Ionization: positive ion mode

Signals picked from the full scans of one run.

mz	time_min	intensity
397.033	1.06	3.1e1
396.023	1.07	7.3e1
558.079	1.07	3.3e1
740.130	1.07	2.1e1
335.061	1.07	1.9e1
433.014	1.07	2.4e1
134.041	1.08	4.4e1
776.092	1.08	3.5e1
1239.190	1.08	2.3e1
145.046	1.10	2.0e1
434.999	1.10	1.7e1
531.040	1.11	2.0e1
463.052	1.11	1.9e1
116.067	1.11	1.6e1
265.011	1.12	3.4e1
264.011	1.12	2.4e1
134.044	1.12	4.2e1
384.070	1.14	3.3e1
723.183	1.15	3.1e1
495.009	1.15	2.9e1
275.007	1.15	2.5e1
325.112	1.15	2.0e1
120.070	1.16	1.3e1
775.113	1.17	1.8e1
490.173	1.18	4.7e1
489.180	1.18	3.6e1
139.030	1.18	1.5e1
396.029	1.19	5.9e1
189.037	1.19	1.8e1
128.948	1.19	1.4e1
776.092	1.19	1.4e1
127.035	1.20	5.4e1
157.011	1.20	2.8e1
130.964	1.20	1.5e1
837.125	1.21	1.8e1
325.038	1.22	5.5e1
147.073	1.22	4.9e1
325.104	1.23	2.9e1
264.013	1.23	1.8e1
738.147	1.24	2.6e1
305.130	1.24	1.3e1
476.149	1.25	3.0e1
133.027	1.26	1.3e1
576.077	1.27	1.3e1
275.989	1.28	5.3e1
147.070	1.29	3.5e1
133.051	1.29	2.4e1
365.091	1.32	4.2e1
129.015	1.32	3.2e1
115.037	1.32	2.8e1
136.058	1.33	7.4e1
386.016	1.33	3.7e1
166.993	1.33	3.0e1
101.022	1.33	2.5e1
706.167	1.33	2.0e1
146.087	1.34	7.6e1
124.037	1.34	5.8e1
157.007	1.34	2.6e1
152.053	1.34	2.2e1
603.074	1.34	1.9e1
495.000	1.34	1.4e1
138.999	1.35	2.8e1
113.961	1.35	1.7e1
116.032	1.35	1.3e1
382.078	1.36	5.9e1
139.016	1.36	1.3e1
128.949	1.37	1.8e1
158.955	1.38	2.0e1
230.992	1.38	1.8e1
365.097	1.39	2.4e1
155.032	1.40	1.6e1
113.964	1.41	1.4e1
134.042	1.42	2.1e1
104.052	1.43	4.5e1
186.009	1.43	1.4e1
396.019	1.44	2.4e1
432.968	1.44	1.8e1
269.968	1.44	1.5e1
141.955	1.45	3.6e1
113.958	1.45	1.4e1
664.099	1.47	5.8e1
601.052	1.47	2.2e1
320.138	1.48	6.3e1
123.052	1.48	2.7e1
449.961	1.49	6.1e1
222.057	1.49	6.1e1
123.002	1.49	2.1e1
431.010	1.49	1.6e1
125.019	1.50	7.4e1
113.021	1.50	7.4e1
143.032	1.50	6.4e1
462.965	1.50	5.4e1
405.974	1.50	4.9e1
453.001	1.50	3.1e1
141.013	1.51	5.2e1
111.006	1.51	4.1e1
591.053	1.51	1.3e1
157.008	1.51	4.9e1
230.983	1.51	3.1e1
485.011	1.51	2.8e1
409.009	1.51	2.7e1
189.114	1.51	2.3e1
147.075	1.51	2.2e1
406.135	1.51	2.1e1
588.061	1.52	2.9e1
187.102	1.52	1.9e1
173.044	1.53	3.2e1
726.062	1.53	2.1e1
276.001	1.53	1.6e1
201.036	1.54	6.7e1
568.129	1.54	6.2e1
106.047	1.54	2.7e1
201.954	1.54	2.1e1
272.564	1.54	1.9e1
183.026	1.54	1.8e1
569.118	1.54	1.6e1
391.006	1.54	1.6e1
229.151	1.55	4.7e1
127.036	1.55	3.7e1
383.075	1.55	2.2e1
109.021	1.56	1.2e1
348.069	1.56	3.5e1
256.125	1.58	2.3e1
104.106	1.60	2.7e1
382.069	1.61	1.4e1
365.098	1.62	1.4e1
158.958	1.63	3.9e1
261.048	1.64	1.5e1
228.963	1.65	5.2e1
120.065	1.65	1.5e1
211.968	1.67	1.9e1
170.077	1.68	2.0e1
104.102	1.69	1.8e1
130.965	1.70	2.7e1
275.991	1.71	2.3e1
148.054	1.73	2.2e1
141.955	1.75	5.2e1
172.053	1.78	1.4e1
158.961	1.79	4.9e1
185.002	1.80	4.9e1
337.079	1.80	4.7e1
673.166	1.80	2.1e1
696.061	1.81	7.7e1
385.080	1.81	7.5e1
538.118	1.81	6.6e1
257.556	1.81	2.0e1
386.088	1.81	1.8e1
330.055	1.82	5.7e1
343.089	1.82	2.1e1
229.148	1.84	7.7e1
614.140	1.87	5.7e1
123.041	1.88	6.9e1
189.951	1.88	4.2e1
538.101	1.88	3.0e1
667.066	1.88	2.6e1
289.965	1.89	6.2e1
119.046	1.89	5.2e1
102.027	1.89	1.4e1
408.985	1.90	1.6e1
170.040	1.92	3.2e1
260.157	1.92	3.0e1
189.117	1.92	2.1e1
186.954	1.92	1.5e1
128.950	2.00	2.6e1
158.959	2.00	5.3e1
229.145	2.00	4.3e1
130.963	2.01	2.9e1
148.059	2.01	1.4e1
161.007	2.02	6.6e1
780.291	2.02	5.2e1
233.147	2.02	2.6e1
258.143	2.03	1.9e1
116.069	2.04	3.9e1
474.209	2.05	3.2e1
186.068	2.06	1.8e1
111.021	2.09	1.4e1
158.957	2.10	5.1e1
246.142	2.11	2.3e1
153.015	2.12	4.7e1
719.049	2.12	1.4e1
374.101	2.13	4.4e1
422.100	2.16	6.8e1
338.064	2.17	1.8e1
123.037	2.17	1.5e1
123.041	2.17	1.5e1
114.055	2.17	1.4e1
261.142	2.18	6.8e1
568.132	2.19	7.3e1
203.075	2.20	5.0e1
113.962	2.21	4.5e1
141.956	2.21	4.5e1
130.965	2.22	4.4e1
179.060	2.23	1.5e1
158.960	2.26	6.5e1
306.033	2.26	3.3e1
160.073	2.27	5.5e1
188.087	2.27	1.6e1
203.135	2.27	6.3e1
335.124	2.27	5.1e1
358.199	2.27	3.4e1
141.958	2.29	4.0e1
347.186	2.30	2.2e1
158.956	2.31	6.5e1
189.117	2.33	4.6e1
186.950	2.33	1.8e1
128.948	2.36	4.4e1
271.072	2.38	3.7e1
158.001	2.38	1.2e1
120.078	2.38	2.0e1
158.957	2.40	7.0e1
321.092	2.42	6.5e1
328.189	2.42	6.3e1
121.082	2.43	4.3e1
300.160	2.44	2.3e1
138.051	2.44	2.3e1
141.955	2.46	3.7e1
151.035	2.46	1.6e1
247.123	2.47	8.0e1
215.137	2.47	2.1e1
186.951	2.47	1.9e1
130.962	2.50	4.3e1
131.047	2.55	6.3e1
745.369	2.55	2.9e1
107.046	2.55	1.6e1
149.058	2.55	4.2e1
111.017	2.56	2.4e1
171.024	2.57	5.3e1
127.038	2.57	1.4e1
344.081	2.58	2.1e1
188.033	2.58	1.8e1
379.150	2.59	5.2e1
374.194	2.59	2.2e1
745.350	2.60	3.3e1
348.166	2.60	2.0e1
186.949	2.60	2.1e1
369.098	2.61	2.2e1
295.124	2.62	2.5e1
145.923	2.62	1.9e1
466.179	2.63	5.1e1
137.018	2.65	6.7e1
686.058	2.65	6.2e1
370.996	2.65	6.1e1
412.018	2.65	2.6e1
317.166	2.65	1.6e1
217.102	2.66	2.8e1
158.957	2.66	7.1e1
195.122	2.66	3.7e1
261.033	2.66	3.4e1
191.074	2.70	1.7e1
221.117	2.71	6.8e1
114.971	2.71	1.3e1
112.958	2.71	1.2e1
128.950	2.73	3.6e1
290.168	2.73	2.3e1
201.124	2.74	1.4e1
130.963	2.75	4.1e1
177.051	2.75	1.5e1
260.155	2.78	3.8e1
243.131	2.80	1.6e1
141.956	2.82	4.1e1
114.968	2.82	1.2e1
433.151	2.83	1.4e1
130.963	2.84	3.6e1
186.953	2.84	2.4e1
233.145	2.85	5.7e1
132.101	2.85	2.6e1
430.169	2.86	1.2e1
189.115	2.88	2.5e1
111.013	2.89	1.7e1
235.139	2.90	6.8e1
344.176	2.92	1.7e1
342.204	2.93	7.4e1
135.098	2.93	7.1e1
350.055	2.93	6.6e1
351.073	2.93	4.2e1
168.060	2.94	3.8e1
229.151	2.95	2.8e1
127.040	2.95	2.3e1
435.141	2.96	7.9e1
512.074	2.96	4.1e1
141.013	2.96	2.5e1
127.036	2.96	1.8e1
130.966	3.01	4.5e1
105.068	3.01	1.3e1
347.041	3.04	1.5e1
510.194	3.04	1.4e1
186.954	3.05	2.5e1
112.955	3.05	1.5e1
115.963	3.05	1.4e1
206.041	3.06	2.1e1
114.965	3.06	1.4e1
253.113	3.10	3.4e1
128.948	3.11	4.5e1
490.155	3.12	3.3e1
265.146	3.12	2.0e1
229.148	3.14	6.9e1
116.067	3.15	1.2e1
141.954	3.16	2.8e1
146.056	3.20	7.1e1
159.088	3.20	3.3e1
303.135	3.20	3.1e1
427.049	3.22	2.3e1
231.056	3.22	1.7e1
111.013	3.24	1.9e1
302.118	3.25	5.6e1
599.139	3.26	1.7e1
111.017	3.27	3.1e1
491.171	3.27	1.4e1
113.961	3.31	5.7e1
402.228	3.31	1.5e1
383.087	3.33	3.5e1
111.979	3.34	1.3e1
568.276	3.35	3.2e1
209.150	3.36	6.2e1
826.074	3.36	4.5e1
573.236	3.36	4.4e1
195.057	3.36	2.6e1
605.177	3.36	2.3e1
440.000	3.36	2.2e1
287.975	3.36	1.9e1
827.066	3.37	4.2e1
195.063	3.37	2.8e1
234.127	3.37	2.6e1
771.215	3.37	2.1e1
127.035	3.37	1.9e1
482.031	3.37	1.9e1
409.067	3.37	6.4e1
581.135	3.37	2.2e1
469.121	3.38	6.7e1
190.048	3.38	6.3e1
501.055	3.38	3.5e1
581.146	3.38	2.8e1
114.086	3.39	1.4e1
599.149	3.41	3.3e1
307.089	3.43	2.5e1
341.127	3.43	1.8e1
138.051	3.43	1.3e1
145.046	3.44	1.3e1
609.169	3.47	4.9e1
186.952	3.47	2.6e1
727.199	3.47	1.6e1
128.948	3.48	4.5e1
463.164	3.48	1.2e1
158.960	3.48	8.0e1
611.147	3.51	7.1e1
409.070	3.54	4.3e1
457.103	3.55	4.8e1
127.072	3.55	4.6e1
386.072	3.55	3.7e1
334.031	3.55	2.9e1
387.082	3.55	1.6e1
641.188	3.55	1.3e1
163.093	3.56	3.6e1
595.790	3.56	1.7e1
111.015	3.58	3.0e1
141.959	3.58	2.2e1
377.171	3.59	3.2e1
436.160	3.59	1.7e1
603.121	3.60	7.6e1
607.596	3.60	4.6e1
608.099	3.61	7.0e1
635.063	3.61	2.7e1
681.051	3.61	2.2e1
436.172	3.63	2.3e1
186.953	3.64	2.2e1
457.099	3.64	1.7e1
177.052	3.65	7.4e1
551.128	3.66	3.1e1
187.073	3.66	3.0e1
343.119	3.66	1.7e1
141.955	3.68	3.0e1
595.152	3.69	5.1e1
671.162	3.70	3.2e1
263.135	3.70	2.4e1
401.152	3.71	7.1e1
492.104	3.71	5.7e1
743.186	3.71	3.4e1
655.175	3.71	3.1e1
616.245	3.71	1.8e1
128.949	3.72	3.4e1
186.952	3.75	2.9e1
130.964	3.75	3.8e1
420.750	3.75	1.2e1
338.544	3.79	3.6e1
724.057	3.79	2.2e1
683.068	3.79	1.9e1
1795.314	3.80	6.3e1
339.536	3.80	1.4e1
681.049	3.81	5.9e1
1185.256	3.81	3.0e1
1219.202	3.81	2.0e1
1194.252	3.81	1.9e1
1739.358	3.81	1.5e1
1183.252	3.81	7.5e1
619.092	3.81	3.8e1
724.046	3.81	2.7e1
177.050	3.81	2.7e1
1773.386	3.81	2.6e1
1212.178	3.81	2.0e1
680.058	3.82	6.6e1
